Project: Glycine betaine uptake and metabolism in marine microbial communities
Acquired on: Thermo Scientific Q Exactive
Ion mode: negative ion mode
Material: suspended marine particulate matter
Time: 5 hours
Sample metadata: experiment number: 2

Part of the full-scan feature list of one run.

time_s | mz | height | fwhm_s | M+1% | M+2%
858 | 101.0343 | 1.1e5 | 12 | - | -
860 | 131.0352 | 7.5e5 | 7 | - | -
860 | 130.0399 | 5.8e5 | 6 | - | -
860 | 171.0666 | 5.1e5 | 6 | - | -
860 | 138.0661 | 2.3e5 | 16 | - | -
860 | 160.0506 | 1.9e5 | 28 | - | -
860 | 146.0712 | 1.8e5 | 17 | - | -
860 | 201.0774 | 1.5e5 | 23 | - | -
860 | 225.0889 | 1.5e5 | 24 | - | -
860 | 135.0553 | 1.3e5 | 9 | - | -
860 | 105.9346 | 1.2e5 | 34 | - | -
860 | 152.0455 | 1.1e5 | 7 | - | -
860 | 213.0882 | 1.0e5 | 5 | - | -
861 | 215.0736 | 2.1e5 | 86 | - | -
862 | 166.0533 | 1.5e5 | 51 | - | -
863 | 92.0493 | 1.9e5 | 34 | - | -
863 | 63.9994 | 1.4e5 | 10 | - | -
863 | 72.9918 | 1.2e5 | 8 | - | -
865 | 60.9827 | 8.5e5 | 6 | - | -
865 | 95.9789 | 1.4e5 | 5 | - | -
868 | 60.8694 | 7.4e5 | 13 | - | -
868 | 134.0713 | 1.6e5 | 4 | - | -
868 | 172.0621 | 1.3e5 | 5 | - | -
869 | 123.9008 | 2.0e5 | 38 | - | -
869 | 85.0282 | 1.2e5 | 5 | - | -
870 | 61.0016 | 9.1e5 | 5 | - | -
870 | 65.9971 | 1.8e5 | 8 | - | -
873 | 60.8694 | 5.6e5 | 8 | - | -
874 | 227.8028 | 2.1e5 | 47 | - | -
875 | 101.0232 | 1.3e5 | 12 | - | -
876 | 240.8705 | 1.8e5 | 15 | - | -
876 | 161.0823 | 1.2e5 | 6 | - | -
877 | 61.9983 | 2.0e5 | 8 | - | -
879 | 60.9827 | 1.1e6 | 6 | - | -
879 | 131.0352 | 1.0e6 | 5 | - | -
879 | 130.0399 | 9.0e5 | 4 | - | -
879 | 120.0555 | 8.8e5 | 10 | - | -
879 | 171.0666 | 8.0e5 | 5 | - | -
879 | 105.0445 | 7.4e5 | 12 | - | -
879 | 159.0666 | 6.3e5 | 11 | - | -
879 | 133.0508 | 6.2e5 | 5 | - | -
879 | 157.0509 | 6.0e5 | 5 | - | -
879 | 118.0399 | 5.9e5 | 8 | - | -
879 | 90.0085 | 5.4e5 | 6 | - | -
879 | 147.0665 | 4.3e5 | 8 | - | -
879 | 93.0081 | 4.3e5 | 4 | - | -
879 | 121.0396 | 3.0e5 | 8 | - | -
879 | 177.0773 | 2.9e5 | 6 | - | -
879 | 144.0557 | 2.9e5 | 10 | - | -
879 | 216.0885 | 2.6e5 | 12 | - | -
879 | 202.0727 | 2.4e5 | 5 | - | -
879 | 173.0823 | 2.4e5 | 23 | - | -
879 | 173.0460 | 2.3e5 | 9 | - | -
879 | 133.0395 | 2.1e5 | 15 | - | -
879 | 112.9980 | 1.8e5 | 15 | - | -
879 | 60.9741 | 1.8e5 | 14 | - | -
879 | 138.0185 | 1.8e5 | 18 | - | -
879 | 222.9144 | 1.6e5 | 31 | - | -
879 | 135.0552 | 1.6e5 | 10 | - | -
879 | 96.0555 | 1.5e5 | 10 | - | -
879 | 108.0554 | 1.4e5 | 9 | - | -
879 | 228.0886 | 1.4e5 | 9 | - | -
879 | 72.9918 | 1.3e5 | 13 | - | -
880 | 148.0505 | 8.0e5 | 6 | - | -
880 | 163.0615 | 7.6e5 | 6 | - | -
880 | 136.0504 | 7.4e5 | 6 | - | -
880 | 122.0347 | 6.4e5 | 6 | - | -
880 | 134.0348 | 6.3e5 | 7 | - | -
880 | 82.0398 | 5.7e5 | 5 | - | -
880 | 150.0662 | 5.6e5 | 6 | - | -
880 | 186.0777 | 4.8e5 | 6 | - | -
880 | 189.0774 | 3.9e5 | 5 | - | -
880 | 149.0458 | 3.3e5 | 8 | - | -
880 | 138.0661 | 2.9e5 | 11 | - | -
880 | 108.0190 | 2.4e5 | 10 | - | -
880 | 198.0779 | 2.4e5 | 12 | - | -
880 | 190.0726 | 2.3e5 | 8 | - | -
880 | 137.0345 | 1.8e5 | 30 | - | -
880 | 136.9389 | 1.7e5 | 6 | - | -
880 | 146.0349 | 1.6e5 | 9 | - | -
880 | 100.0392 | 1.6e5 | 59 | - | -
880 | 191.0932 | 1.5e5 | 7 | - | -
880 | 129.0909 | 1.4e5 | 26 | - | -
880 | 164.0456 | 1.2e5 | 8 | - | -
881 | 68.0129 | 9.1e5 | 5 | - | -
881 | 82.0285 | 8.8e5 | 7 | - | -
881 | 66.0085 | 3.8e5 | 17 | - | -
881 | 111.0551 | 3.8e5 | 5 | - | -
881 | 125.0344 | 3.3e5 | 6 | - | -
881 | 213.0728 | 1.9e5 | 8 | - | -
881 | 96.0079 | 1.5e5 | 6 | - | -
881 | 100.0028 | 1.3e5 | 18 | - | -
881 | 94.0285 | 1.1e5 | 7 | - | -
882 | 61.0173 | 6.6e5 | 14 | - | -
882 | 61.0059 | 2.1e5 | 14 | - | -
882 | 101.0343 | 1.3e5 | 13 | - | -
883 | 188.9536 | 1.8e5 | 39 | - | -
885 | 60.8694 | 7.5e5 | 13 | - | -
887 | 103.0024 | 1.2e5 | 11 | - | -
888 | 246.9296 | 2.1e5 | 12 | - | -
